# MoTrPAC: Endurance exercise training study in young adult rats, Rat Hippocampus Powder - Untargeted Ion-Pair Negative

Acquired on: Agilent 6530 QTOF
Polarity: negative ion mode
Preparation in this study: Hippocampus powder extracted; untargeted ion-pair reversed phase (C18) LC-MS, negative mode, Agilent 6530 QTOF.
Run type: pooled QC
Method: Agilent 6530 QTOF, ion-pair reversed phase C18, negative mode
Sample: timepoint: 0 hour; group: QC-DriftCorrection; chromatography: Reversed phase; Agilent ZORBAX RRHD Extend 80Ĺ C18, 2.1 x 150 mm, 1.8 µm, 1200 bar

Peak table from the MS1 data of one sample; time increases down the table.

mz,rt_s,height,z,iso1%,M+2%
825.100,995,1.4e3,-,-,-
527.310,995,1.4e3,-,-,-
1101.711,995,1.3e3,-,-,-
677.080,995,1.3e3,-,-,-
784.065,995,1.2e3,-,-,-
795.064,995,1.2e3,-,-,-
1059.164,996,1.3e3,-,-,-
944.078,996,1.2e3,-,-,-
1100.170,997,1.7e3,-,-,-
946.073,998,1.9e3,-,-,-
1085.163,998,1.5e3,-,-,-
920.114,998,1.3e3,-,-,-
1031.103,998,1.3e3,-,-,-
772.034,999,1.5e3,-,-,-
950.164,999,1.3e3,-,-,-
295.263,999,1.2e3,-,-,-
1120.132,1000,3.4e3,-,-,-
769.098,1000,1.8e3,-,-,-
772.077,1000,1.6e3,-,-,-
870.553,1000,1.2e3,-,-,-
969.127,1001,3.6e3,-,-,-
1117.157,1001,2.2e3,-,-,-
1069.145,1001,1.2e3,-,-,-
955.112,1002,2.1e3,1,38,-
904.550,1002,1.3e3,1,72,86
1057.109,1002,1.2e3,-,-,-
935.165,1002,1.2e3,-,-,-
835.515,1003,2.3e3,1,54,-
846.541,1003,1.6e3,-,-,-
933.515,1003,1.6e3,-,-,-
1121.159,1003,1.5e3,-,-,-
1016.735,1003,1.3e3,-,-,-
935.538,1004,1.4e3,-,-,-
903.094,1004,1.3e3,-,-,-
812.507,1004,1.2e3,-,-,-
1187.428,1005,1.4e3,-,-,-
920.058,1005,1.4e3,-,-,-
903.072,1005,1.2e3,-,-,-
544.279,1006,2.1e3,-,-,-
417.323,1006,1.9e3,-,-,-
